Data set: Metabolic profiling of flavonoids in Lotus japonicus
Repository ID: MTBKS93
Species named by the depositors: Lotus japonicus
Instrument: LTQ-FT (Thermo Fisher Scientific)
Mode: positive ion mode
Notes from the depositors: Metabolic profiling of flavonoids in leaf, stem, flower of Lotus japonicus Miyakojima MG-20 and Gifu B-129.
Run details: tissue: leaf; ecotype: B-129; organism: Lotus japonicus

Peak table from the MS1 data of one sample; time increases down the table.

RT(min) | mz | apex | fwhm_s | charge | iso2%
7.43 | 441.0185 | 2.1e4 | 9 | - | -
7.44 | 378.0349 | 6.3e4 | 12 | - | -
7.46 | 814.9869 | 7.7e4 | 65 | 1 | -
7.47 | 610.2837 | 7.7e4 | 82 | - | -
7.47 | 380.0320 | 1.8e4 | 36 | - | -
7.47 | 819.9855 | 1.6e4 | 8 | - | -
7.48 | 816.9583 | 4.0e4 | 3 | - | -
7.48 | 818.9529 | 3.1e4 | 4 | - | -
7.49 | 249.2058 | 2.4e4 | 8 | - | -
7.51 | 266.2324 | 1.8e4 | 5 | - | -
7.53 | 1141.6047 | 5.1e4 | 2 | - | -
7.58 | 610.2712 | 5.5e4 | 4 | - | -
7.61 | 1125.6260 | 4.5e4 | 5 | - | -
7.64 | 379.0409 | 6.9e4 | 3 | - | -
7.65 | 266.2324 | 1.7e4 | 3 | - | -
7.67 | 212.1107 | 8.5e4 | 3 | - | -
7.69 | 376.0378 | 5.7e4 | 13 | - | -
7.71 | 266.2323 | 1.8e4 | 5 | - | -
7.77 | 378.0349 | 5.4e4 | 21 | - | -
7.77 | 1120.7277 | 1.9e4 | 108 | - | -
7.78 | 233.0422 | 9.4e4 | 3 | - | -
7.78 | 381.0782 | 7.0e4 | 3 | - | -
7.80 | 1123.6414 | 9.2e4 | 5 | - | -
7.80 | 379.8823 | 5.7e4 | 3 | - | -
7.83 | 360.1511 | 2.8e4 | 3 | - | -
7.85 | 249.2058 | 2.3e4 | 11 | - | -
7.88 | 379.0405 | 5.6e4 | 3 | - | -
7.88 | 376.0378 | 5.6e4 | 14 | - | -
7.89 | 379.8822 | 5.5e4 | 4 | - | -
7.91 | 1118.6785 | 1.8e4 | 3 | - | -
7.94 | 377.0432 | 5.3e4 | 3 | - | -
7.94 | 381.0780 | 4.9e4 | 3 | - | -
7.99 | 380.0320 | 1.7e4 | 14 | - | -
8.00 | 379.0397 | 2.6e4 | 3 | - | -
8.02 | 249.2059 | 3.0e4 | 5 | - | -
8.04 | 378.0348 | 5.3e4 | 10 | - | -
8.05 | 381.0810 | 4.1e4 | 3 | - | -
8.08 | 1140.6160 | 7.5e4 | 7 | - | -
8.09 | 816.9684 | 3.8e4 | 3 | - | -
8.10 | 1101.6549 | 1.7e4 | 7 | - | -
8.11 | 287.1631 | 1.8e4 | 2 | - | -
8.12 | 550.8481 | 1.6e4 | 28 | - | -
8.14 | 379.8884 | 5.6e4 | 4 | - | -
8.15 | 249.2058 | 2.3e4 | 4 | - | -
8.16 | 1124.6396 | 1.0e5 | 5 | - | -
8.18 | 376.0378 | 5.8e4 | 8 | - | -
8.24 | 249.2059 | 2.5e4 | 6 | - | -
8.25 | 379.8898 | 5.1e4 | 4 | - | -
8.25 | 610.2702 | 4.4e4 | 5 | - | -
8.26 | 376.0379 | 5.1e4 | 27 | - | -
8.29 | 266.2324 | 1.6e4 | 5 | - | -
8.35 | 249.2058 | 2.4e4 | 10 | - | -
8.38 | 266.2323 | 1.7e4 | 6 | - | -
8.39 | 379.8873 | 5.6e4 | 5 | - | -
8.42 | 379.8823 | 4.6e4 | 4 | - | -
8.45 | 379.0372 | 2.2e4 | 3 | - | -
8.49 | 1140.6170 | 6.6e4 | 2 | - | -
8.49 | 249.2057 | 2.3e4 | 3 | - | -
8.55 | 377.0413 | 5.0e4 | 4 | - | -
8.56 | 249.2058 | 2.9e4 | 5 | - | -
8.58 | 381.0792 | 2.3e4 | 2 | - | -
8.60 | 266.2323 | 1.6e4 | 7 | - | -
8.63 | 379.8829 | 4.8e4 | 4 | - | -
8.65 | 249.2058 | 2.6e4 | 6 | - | -
8.66 | 378.0349 | 3.4e4 | 4 | - | -
8.67 | 380.0309 | 3.7e4 | 3 | - | -
8.73 | 376.0377 | 4.2e4 | 5 | - | -
8.79 | 266.2324 | 1.6e4 | 11 | - | -
8.81 | 378.0350 | 4.4e4 | 23 | - | -
8.81 | 307.0766 | 3.4e4 | 3 | - | -
8.82 | 249.2057 | 2.5e4 | 3 | 1 | -
8.83 | 609.2673 | 9.9e4 | 3 | - | -
8.86 | 207.1593 | 9.0e4 | 5 | - | -
8.86 | 1118.6827 | 2.2e4 | 2 | - | -
8.96 | 249.2059 | 2.6e4 | 8 | 1 | -
8.97 | 814.9646 | 1.7e4 | 6 | - | -
8.98 | 376.0379 | 4.4e4 | 19 | - | -
8.98 | 266.2324 | 1.8e4 | 5 | - | -
9.03 | 379.8842 | 3.8e4 | 3 | - | -
9.05 | 271.1898 | 6.6e4 | 3 | - | -
9.13 | 379.8917 | 3.9e4 | 4 | - | -
9.13 | 249.2058 | 2.8e4 | 7 | - | -
9.14 | 609.2662 | 1.0e5 | 5 | - | -
9.15 | 376.0378 | 4.0e4 | 7 | - | -
9.15 | 561.8394 | 2.2e4 | 39 | 1 | -
9.17 | 379.8833 | 4.6e4 | 6 | - | -
9.18 | 378.0349 | 4.3e4 | 10 | - | -
9.23 | 249.2058 | 2.5e4 | 4 | - | -
9.27 | 379.8844 | 4.8e4 | 3 | - | -
9.28 | 266.2324 | 1.7e4 | 8 | - | -
9.28 | 610.2753 | 5.5e4 | 4 | - | -
9.28 | 379.0405 | 3.5e4 | 3 | - | -
9.31 | 378.0349 | 4.2e4 | 9 | - | -
9.32 | 376.0379 | 4.5e4 | 24 | - | -
9.35 | 570.3259 | 1.7e4 | 20 | 2 | -
9.38 | 287.1609 | 2.9e4 | 3 | - | -
9.38 | 266.2324 | 1.6e4 | 8 | - | -
9.39 | 271.1903 | 6.1e4 | 3 | - | -
9.43 | 378.0349 | 3.6e4 | 6 | - | -
9.46 | 379.8814 | 4.1e4 | 4 | - | -
9.46 | 1126.6861 | 2.0e4 | 32 | - | -
9.47 | 1124.6315 | 9.3e4 | 3 | - | -
9.49 | 249.2058 | 2.4e4 | 4 | - | -
9.51 | 266.2324 | 1.9e4 | 6 | - | -
9.63 | 609.2682 | 7.8e4 | 3 | - | -
9.64 | 378.0350 | 3.6e4 | 23 | 1 | 36
9.64 | 266.2324 | 1.9e4 | 11 | - | -
9.72 | 609.2712 | 9.4e4 | 6 | - | -
9.73 | 249.2058 | 2.7e4 | 5 | - | -
9.76 | 561.8394 | 1.9e4 | 23 | - | -
9.81 | 249.2058 | 2.2e4 | 4 | - | -
9.85 | 271.1889 | 6.4e4 | 3 | - | -
9.93 | 287.1612 | 3.7e4 | 3 | - | -
9.93 | 266.2324 | 1.7e4 | 8 | - | -
9.94 | 379.8808 | 4.4e4 | 4 | - | -
9.94 | 1141.6185 | 3.0e4 | 4 | - | -
9.95 | 376.0379 | 3.6e4 | 16 | 1 | -
9.97 | 271.1887 | 9.0e4 | 3 | - | -
9.99 | 378.0348 | 3.2e4 | 4 | - | -
10.00 | 609.2667 | 8.8e4 | 3 | - | -
10.00 | 379.0369 | 2.3e4 | 3 | - | -
10.01 | 249.2059 | 2.5e4 | 18 | - | -
10.07 | 271.1879 | 6.5e4 | 4 | - | -
10.10 | 379.8810 | 4.8e4 | 3 | - | -
10.11 | 1125.6297 | 4.4e4 | 3 | - | -
10.11 | 496.1245 | 2.6e4 | 3 | - | -
10.13 | 207.1593 | 7.5e4 | 3 | - | -
10.15 | 378.0349 | 3.6e4 | 13 | - | -
10.17 | 249.2059 | 2.5e4 | 4 | - | -
10.18 | 287.1618 | 3.2e4 | 3 | - | -
10.21 | 609.2687 | 1.1e5 | 3 | - | -
10.22 | 377.0444 | 4.3e4 | 3 | - | -
10.23 | 266.2324 | 2.2e4 | 5 | - | -
10.24 | 1124.6330 | 1.0e5 | 3 | - | -
10.24 | 570.3314 | 2.1e4 | 5 | - | -
10.30 | 810.3888 | 3.7e4 | 3 | - | -
10.31 | 376.0379 | 3.7e4 | 18 | - | -
10.37 | 266.2323 | 2.2e4 | 4 | - | -
10.39 | 376.0378 | 3.8e4 | 5 | - | -
10.40 | 423.0068 | 2.3e4 | 3 | - | -
10.43 | 814.9870 | 2.4e4 | 15 | 1 | 106
10.43 | 266.2323 | 1.8e4 | 7 | - | -
10.43 | 818.9813 | 1.6e4 | 12 | - | -
10.43 | 812.9900 | 1.6e4 | 7 | - | -
10.45 | 378.0347 | 3.6e4 | 6 | - | -
10.46 | 210.0606 | 1.8e4 | 4 | - | -
10.46 | 407.0425 | 1.7e4 | 7 | - | -
10.50 | 230.9900 | 2.0e4 | 7 | - | -
10.51 | 380.0307 | 6.3e4 | 3 | - | -
10.51 | 409.0175 | 3.8e4 | 3 | - | -
10.53 | 308.0209 | 3.1e4 | 7 | - | -
10.53 | 249.2057 | 2.9e4 | 6 | - | -
10.54 | 450.9711 | 2.0e4 | 4 | - | -
10.54 | 230.9897 | 2.5e4 | 4 | - | -
10.56 | 378.0349 | 4.6e4 | 8 | - | -
10.59 | 376.0378 | 4.9e4 | 23 | - | -
10.59 | 308.0209 | 4.2e4 | 8 | - | -
10.60 | 448.9694 | 4.0e4 | 3 | - | -
10.61 | 438.9802 | 2.7e4 | 21 | - | -
10.62 | 249.2057 | 2.4e4 | 4 | - | -
10.62 | 446.9745 | 1.9e4 | 18 | - | -
10.63 | 407.0437 | 7.5e4 | 5 | - | -
10.64 | 807.0615 | 2.4e4 | 16 | - | -
10.64 | 500.0480 | 2.3e4 | 15 | - | -
10.64 | 404.5362 | 2.1e4 | 14 | - | -
10.65 | 378.0348 | 5.0e4 | 8 | - | -
10.65 | 616.0381 | 2.7e4 | 23 | - | -
10.65 | 407.0303 | 1.6e4 | 12 | - | -
10.66 | 379.0370 | 2.7e4 | 3 | - | -
10.67 | 404.0345 | 6.5e4 | 17 | - | -
10.68 | 599.0572 | 2.7e4 | 19 | - | -
10.68 | 1101.6544 | 1.6e4 | 5 | - | -
10.71 | 249.2057 | 2.3e4 | 3 | - | -
10.73 | 210.0606 | 2.0e4 | 3 | - | -
10.73 | 437.9724 | 2.0e4 | 20 | - | -
10.73 | 380.0320 | 1.6e4 | 24 | - | -
10.74 | 1123.6022 | 9.3e4 | 2 | - | -
10.74 | 540.6114 | 3.1e4 | 5 | - | -
10.75 | 551.3514 | 3.0e4 | 31 | - | -
10.76 | 439.9829 | 1.7e4 | 2 | - | -
10.78 | 378.0349 | 4.6e4 | 7 | 1 | -
10.78 | 249.2058 | 2.6e4 | 7 | 1 | -
10.79 | 249.2053 | 1.9e4 | 4 | 1 | -
10.82 | 540.9472 | 5.0e4 | 3 | - | -
10.82 | 1126.6876 | 1.9e4 | 7 | - | -
10.89 | 249.2058 | 2.4e4 | 6 | - | -
10.91 | 540.9489 | 3.7e4 | 3 | - | -
10.97 | 266.2324 | 1.9e4 | 11 | - | -
10.98 | 423.0062 | 1.6e4 | 6 | - | -
10.99 | 377.0404 | 3.8e4 | 3 | - | -
10.99 | 611.2856 | 1.6e4 | 7 | - | -
11.01 | 379.0369 | 1.9e4 | 5 | - | -
11.06 | 1140.6539 | 8.1e4 | 23 | 1 | 13
11.07 | 1125.6153 | 3.8e4 | 5 | - | -
11.12 | 378.0349 | 3.8e4 | 11 | - | -
11.16 | 250.2092 | 2.5e4 | 4 | - | -
11.18 | 271.1902 | 5.7e4 | 3 | - | -
11.20 | 378.0347 | 4.5e4 | 3 | - | -
11.20 | 249.2059 | 2.6e4 | 8 | - | -
11.22 | 376.0379 | 4.2e4 | 24 | - | -
